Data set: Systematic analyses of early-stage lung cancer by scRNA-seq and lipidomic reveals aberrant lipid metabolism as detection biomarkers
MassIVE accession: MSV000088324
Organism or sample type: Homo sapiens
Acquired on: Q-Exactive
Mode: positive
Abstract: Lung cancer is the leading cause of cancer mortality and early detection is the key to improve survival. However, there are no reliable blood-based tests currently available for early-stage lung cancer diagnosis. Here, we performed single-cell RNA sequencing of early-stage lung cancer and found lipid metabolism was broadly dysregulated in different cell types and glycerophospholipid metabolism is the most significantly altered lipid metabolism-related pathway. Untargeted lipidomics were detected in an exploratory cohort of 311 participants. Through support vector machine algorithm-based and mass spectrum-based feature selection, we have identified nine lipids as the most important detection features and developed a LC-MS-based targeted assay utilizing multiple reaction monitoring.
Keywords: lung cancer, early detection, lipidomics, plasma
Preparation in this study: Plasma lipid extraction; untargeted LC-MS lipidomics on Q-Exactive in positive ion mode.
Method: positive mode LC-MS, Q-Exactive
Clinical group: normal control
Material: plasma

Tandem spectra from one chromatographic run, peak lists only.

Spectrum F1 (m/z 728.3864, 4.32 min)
59.061 [10000] 60.065 [310] 88.113 [4041] 89.116 [748] 728.388 [1024]

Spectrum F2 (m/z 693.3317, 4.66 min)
59.061 [10000] 73.029 [479] 91.929 [336] 102.129 [280] 189.031 [1161] 201.992 [247] 205.060 [227] 220.141 [227] 487.164 [1136] 693.330 [9927]

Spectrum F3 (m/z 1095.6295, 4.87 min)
91.928 [576] 91.935 [300] 104.108 [926] 184.074 [518] 427.304 [10000] 428.308 [1421] 691.314 [4136] 692.320 [1131]

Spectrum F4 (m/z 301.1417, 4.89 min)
91.928 [440] 91.933 [432] 93.058 [228] 102.092 [949] 106.065 [1267] 112.131 [211] 133.087 [208] 249.058 [195] 301.143 [10000]

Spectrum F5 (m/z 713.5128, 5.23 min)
59.061 [542] 73.029 [68] 91.930 [127] 119.086 [75] 163.015 [210] 301.212 [1891] 302.217 [222] 315.229 [163] 343.224 [129] 400.250 [80] 401.245 [1152] 402.249 [153] 434.294 [125] 435.290 [839] 436.294 [136] 475.285 [329] 653.285 [80] 713.514 [10000]

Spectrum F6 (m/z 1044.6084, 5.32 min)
81.019 [2642] 86.097 [1722] 91.931 [2225] 94.028 [1071] 125.000 [745] 184.074 [6743] 192.136 [647] 221.175 [3103] 236.163 [763] 250.178 [6050] 266.173 [2705] 362.304 [1299] 401.244 [695] 408.310 [2004] 659.294 [2461] 660.284 [692] 713.513 [10000] 714.518 [4541]

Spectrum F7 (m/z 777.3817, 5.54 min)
59.061 [2086] 88.113 [10000] 89.116 [1151]

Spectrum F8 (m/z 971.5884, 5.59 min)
86.097 [481] 107.948 [203] 107.956 [460] 108.061 [109] 108.067 [178] 125.000 [215] 184.074 [2233] 219.176 [331] 259.171 [246] 301.180 [316] 369.206 [460] 385.202 [322] 443.239 [406] 529.280 [688] 693.397 [723] 694.404 [117] 719.415 [348] 971.587 [10000]

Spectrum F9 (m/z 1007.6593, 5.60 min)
86.097 [1508] 90.914 [346] 91.929 [3240] 91.935 [847] 104.108 [435] 125.000 [512] 132.905 [457] 171.106 [403] 184.074 [10000] 222.011 [368] 285.721 [375] 366.431 [402] 468.103 [423]

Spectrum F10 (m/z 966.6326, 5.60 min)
184.074 [361] 188.084 [384] 203.107 [1901] 259.170 [10000] 260.173 [1047]

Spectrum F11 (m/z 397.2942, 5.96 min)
58.066 [79] 59.061 [3274] 59.932 [70] 60.065 [532] 60.082 [150] 71.087 [70] 88.113 [90] 91.933 [200] 102.128 [99] 189.216 [83] 235.785 [86] 354.373 [130] 397.293 [10000]

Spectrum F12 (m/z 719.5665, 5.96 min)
59.061 [10000] 65.044 [542] 91.928 [1306] 91.934 [1237] 95.882 [635] 140.927 [685] 184.074 [822] 227.212 [757] 337.320 [729] 363.864 [656] 382.858 [704] 546.198 [704] 719.562 [8032]
